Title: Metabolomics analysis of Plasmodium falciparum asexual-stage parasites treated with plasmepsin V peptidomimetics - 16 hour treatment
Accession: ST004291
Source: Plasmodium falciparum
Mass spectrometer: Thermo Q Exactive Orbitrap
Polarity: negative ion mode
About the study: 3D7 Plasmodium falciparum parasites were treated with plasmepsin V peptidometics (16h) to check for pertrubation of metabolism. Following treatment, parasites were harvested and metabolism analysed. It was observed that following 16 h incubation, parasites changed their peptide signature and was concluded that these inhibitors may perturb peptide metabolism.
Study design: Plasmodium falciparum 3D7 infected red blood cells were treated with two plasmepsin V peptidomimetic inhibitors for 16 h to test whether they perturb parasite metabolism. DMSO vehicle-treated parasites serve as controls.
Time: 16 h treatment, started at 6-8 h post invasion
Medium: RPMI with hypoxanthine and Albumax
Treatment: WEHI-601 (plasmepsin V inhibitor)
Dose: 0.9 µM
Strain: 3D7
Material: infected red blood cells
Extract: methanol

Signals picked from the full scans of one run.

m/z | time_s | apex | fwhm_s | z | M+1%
533.682 | 965 | 5.7e4 | 5 | - | -
463.725 | 965 | 5.6e4 | 8 | - | -
688.581 | 965 | 5.3e4 | 14 | - | -
582.658 | 966 | 1.8e5 | 14 | - | -
410.770 | 966 | 1.2e5 | 13 | - | -
448.725 | 966 | 1.1e5 | 17 | - | -
648.638 | 966 | 8.3e4 | 6 | - | -
724.558 | 966 | 7.5e4 | 5 | 1 | 72
820.532 | 966 | 7.2e4 | 19 | - | -
276.834 | 966 | 7.1e4 | 11 | - | -
103.004 | 966 | 6.8e4 | 6 | - | -
892.493 | 966 | 6.4e4 | 10 | - | -
564.789 | 966 | 6.3e4 | 8 | - | -
325.184 | 966 | 6.2e4 | 19 | - | -
233.103 | 966 | 6.1e4 | 18 | - | -
356.999 | 966 | 5.8e4 | 11 | - | -
169.098 | 966 | 5.5e4 | 6 | - | -
687.603 | 966 | 5.3e4 | 9 | - | -
388.781 | 967 | 8.2e4 | 9 | - | -
256.864 | 967 | 8.1e4 | 9 | - | -
208.903 | 967 | 6.6e4 | 18 | - | -
532.688 | 967 | 6.4e4 | 9 | - | -
160.931 | 967 | 6.2e4 | 12 | - | -
680.655 | 967 | 5.7e4 | 9 | - | -
684.599 | 968 | 8.9e4 | 22 | - | -
686.590 | 968 | 7.6e4 | 41 | - | -
366.759 | 968 | 6.4e4 | 9 | - | -
446.056 | 968 | 5.8e4 | 9 | - | -
722.564 | 968 | 5.5e4 | 21 | - | -
958.451 | 968 | 5.3e4 | 14 | - | -
195.051 | 968 | 5.2e4 | 4 | - | -
134.047 | 969 | 3.0e5 | 22 | - | -
786.547 | 969 | 5.9e4 | 49 | - | -
103.004 | 970 | 1.0e5 | 11 | - | -
113.024 | 970 | 7.0e4 | 6 | - | -
639.604 | 970 | 6.3e4 | 12 | - | -
101.024 | 970 | 1.5e5 | 15 | - | -
782.575 | 970 | 7.0e4 | 21 | - | -
227.167 | 970 | 5.5e4 | 15 | - | -
578.676 | 970 | 5.2e4 | 15 | - | -
858.501 | 971 | 7.5e4 | 16 | - | -
483.010 | 973 | 8.7e4 | 12 | - | -
612.663 | 973 | 7.1e4 | 7 | - | -
647.635 | 973 | 6.1e4 | 8 | - | -
116.968 | 974 | 9.7e4 | 24 | - | -
182.970 | 974 | 6.9e4 | 12 | - | -
105.936 | 976 | 6.2e4 | 250 | - | -
579.671 | 976 | 5.4e4 | 17 | - | -
232.130 | 977 | 6.1e4 | 11 | - | -
289.033 | 978 | 2.1e5 | 18 | - | -
116.953 | 978 | 6.9e4 | 23 | - | -
848.539 | 978 | 5.7e4 | 11 | - | -
648.621 | 979 | 1.1e5 | 41 | 1 | 32
524.715 | 979 | 5.6e4 | 5 | - | -
560.688 | 979 | 5.6e4 | 15 | - | -
679.628 | 980 | 5.3e4 | 20 | - | -
538.728 | 981 | 9.8e4 | 48 | - | -
254.862 | 981 | 5.2e4 | 10 | - | -
116.946 | 982 | 8.0e4 | 14 | - | -
160.927 | 982 | 5.6e4 | 10 | - | -
661.639 | 982 | 5.2e4 | 22 | - | -
319.044 | 983 | 1.2e5 | 25 | - | -
239.017 | 983 | 9.5e4 | 13 | - | -
260.125 | 983 | 5.7e4 | 17 | - | -
474.729 | 984 | 1.3e5 | 16 | - | -
610.664 | 984 | 1.1e5 | 46 | - | -
116.974 | 984 | 1.1e5 | 8 | - | -
514.682 | 984 | 7.8e4 | 36 | - | -
160.973 | 984 | 7.3e4 | 6 | - | -
269.088 | 985 | 1.0e5 | 17 | - | -
592.679 | 985 | 5.5e4 | 18 | - | -
638.687 | 987 | 8.2e4 | 35 | - | -
432.737 | 987 | 6.6e4 | 44 | - | -
476.726 | 989 | 7.8e4 | 40 | - | -
750.573 | 989 | 7.5e4 | 34 | - | -
132.998 | 989 | 6.6e4 | 17 | - | -
612.648 | 990 | 8.6e4 | 35 | 1 | 39
738.643 | 990 | 5.3e4 | 18 | - | -
536.730 | 991 | 2.7e5 | 42 | 1 | 15
548.659 | 991 | 1.5e5 | 45 | - | -
712.613 | 991 | 1.1e5 | 35 | - | -
170.970 | 991 | 1.1e5 | 16 | - | -
748.582 | 991 | 9.9e4 | 41 | - | -
772.622 | 991 | 6.2e4 | 16 | - | -
774.610 | 991 | 6.1e4 | 34 | - | -
714.602 | 991 | 5.5e4 | 19 | - | -
636.688 | 992 | 1.4e5 | 40 | 1 | 21
650.612 | 992 | 6.8e4 | 16 | - | -
203.067 | 993 | 6.7e4 | 13 | - | -
474.725 | 995 | 1.3e5 | 28 | - | -
674.650 | 995 | 1.3e5 | 41 | 1 | 24
710.622 | 995 | 1.1e5 | 39 | - | -
133.022 | 995 | 9.4e4 | 15 | - | -
736.645 | 995 | 6.3e4 | 36 | - | -
512.687 | 996 | 1.2e5 | 35 | - | -
868.298 | 996 | 6.7e4 | 19 | - | -
812.564 | 996 | 5.2e4 | 15 | - | -
598.731 | 997 | 7.6e4 | 38 | - | -
282.021 | 998 | 1.1e5 | 13 | - | -
574.688 | 998 | 9.9e4 | 32 | 1 | 32
